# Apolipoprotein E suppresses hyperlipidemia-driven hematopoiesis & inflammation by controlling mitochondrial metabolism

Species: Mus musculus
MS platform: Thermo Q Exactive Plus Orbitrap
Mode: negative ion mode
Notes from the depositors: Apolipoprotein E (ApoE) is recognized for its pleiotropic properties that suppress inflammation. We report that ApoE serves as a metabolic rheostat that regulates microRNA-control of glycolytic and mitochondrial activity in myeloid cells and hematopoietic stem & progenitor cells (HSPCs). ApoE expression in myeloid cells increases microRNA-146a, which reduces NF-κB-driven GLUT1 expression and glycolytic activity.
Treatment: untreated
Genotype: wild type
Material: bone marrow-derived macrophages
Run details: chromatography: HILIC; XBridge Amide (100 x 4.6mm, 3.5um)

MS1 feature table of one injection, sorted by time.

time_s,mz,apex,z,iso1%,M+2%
211,339.146,3.9e5,-,-,-
211,309.192,3.8e5,-,-,-
211,309.208,3.3e5,-,-,-
211,228.799,2.7e5,-,-,-
211,283.132,2.5e5,-,-,-
211,158.046,2.1e5,-,-,-
211,139.077,1.7e5,-,-,-
211,363.203,1.5e5,-,-,-
211,209.021,1.5e5,-,-,-
211,183.067,1.4e5,-,-,-
211,193.054,1.4e5,-,-,-
211,260.122,1.3e5,-,-,-
213,285.244,1.1e6,1,20,-
213,253.124,9.3e5,-,-,-
213,287.106,4.2e5,-,-,-
213,193.091,3.6e5,-,-,-
213,571.168,3.4e5,-,-,-
213,327.218,3.2e5,-,-,-
213,185.110,2.2e5,-,-,-
213,256.156,2.2e5,-,-,-
213,391.180,2.1e5,-,-,-
213,281.105,2.0e5,-,-,-
213,351.185,1.5e5,-,-,-
213,286.166,1.3e5,-,-,-
214,147.947,3.8e5,-,-,-
214,219.139,3.0e5,-,-,-
214,237.044,2.4e5,-,-,-
214,343.141,2.4e5,-,-,-
214,241.072,2.3e5,-,-,-
214,477.177,2.2e5,-,-,-
214,149.945,1.8e5,-,-,-
214,343.250,1.7e5,-,-,-
214,137.987,1.1e5,-,-,-
214,332.208,1.0e5,-,-,-
214,235.974,9.9e4,-,-,-
216,116.935,8.1e5,-,-,-
216,195.030,6.5e5,-,-,-
216,224.166,4.8e5,-,-,-
216,313.203,4.0e5,-,-,-
216,852.621,3.9e5,-,-,-
216,315.161,3.3e5,-,-,-
216,295.192,2.4e5,-,-,-
216,267.197,2.2e5,-,-,-
216,417.156,2.2e5,-,-,-
216,824.587,2.0e5,-,-,-
216,854.634,1.9e5,-,-,-
216,259.813,1.6e5,-,-,-
216,401.255,1.3e5,-,-,-
216,121.039,9.3e4,-,-,-
216,263.187,9.2e4,-,-,-
216,415.271,8.7e4,-,-,-
217,826.602,6.4e5,1,49,-
217,868.615,6.0e5,1,49,-
217,250.076,4.6e5,-,-,-
217,307.205,4.0e5,-,-,-
217,283.119,3.9e5,-,-,-
217,313.181,3.2e5,-,-,-
217,265.157,1.3e5,-,-,-
217,119.031,8.3e4,-,-,-
219,840.585,8.4e5,1,48,25
219,181.992,6.5e5,-,-,-
219,134.865,6.5e5,-,-,-
219,249.114,5.0e5,-,-,-
219,866.600,4.5e5,1,61,-
219,205.124,2.9e5,-,-,-
219,193.064,2.2e5,-,-,-
219,295.134,2.0e5,-,-,-
219,277.158,1.6e5,-,-,-
219,379.216,1.3e5,-,-,-
219,353.199,1.2e5,-,-,-
219,227.056,8.9e4,-,-,-
219,303.218,8.8e4,-,-,-
221,263.133,8.2e5,1,14,-
221,185.028,8.0e5,-,-,-
221,748.536,6.6e5,1,45,-
221,311.223,5.9e5,-,-,-
221,345.148,5.6e5,-,-,-
221,844.616,3.9e5,-,-,-
221,750.550,3.7e5,-,-,-
221,236.106,3.3e5,-,-,-
221,746.517,2.6e5,-,-,-
221,197.049,1.7e5,-,-,-
221,262.130,1.1e5,-,-,-
221,270.180,9.8e4,-,-,-
221,195.088,7.7e4,-,-,-
222,137.025,7.9e5,-,-,-
222,329.153,7.3e5,-,-,-
222,155.072,7.3e5,-,-,-
222,115.004,6.8e5,-,-,-
222,87.045,6.7e5,-,-,-
222,199.062,5.7e5,-,-,-
222,214.989,5.0e5,-,-,-
222,816.582,3.2e5,-,-,-
222,210.150,2.4e5,-,-,-
222,293.190,2.2e5,-,-,-
222,347.145,2.2e5,-,-,-
222,149.134,2.2e5,-,-,-
222,209.082,1.7e5,-,-,-
222,355.213,1.4e5,-,-,-
222,305.125,1.3e5,-,-,-
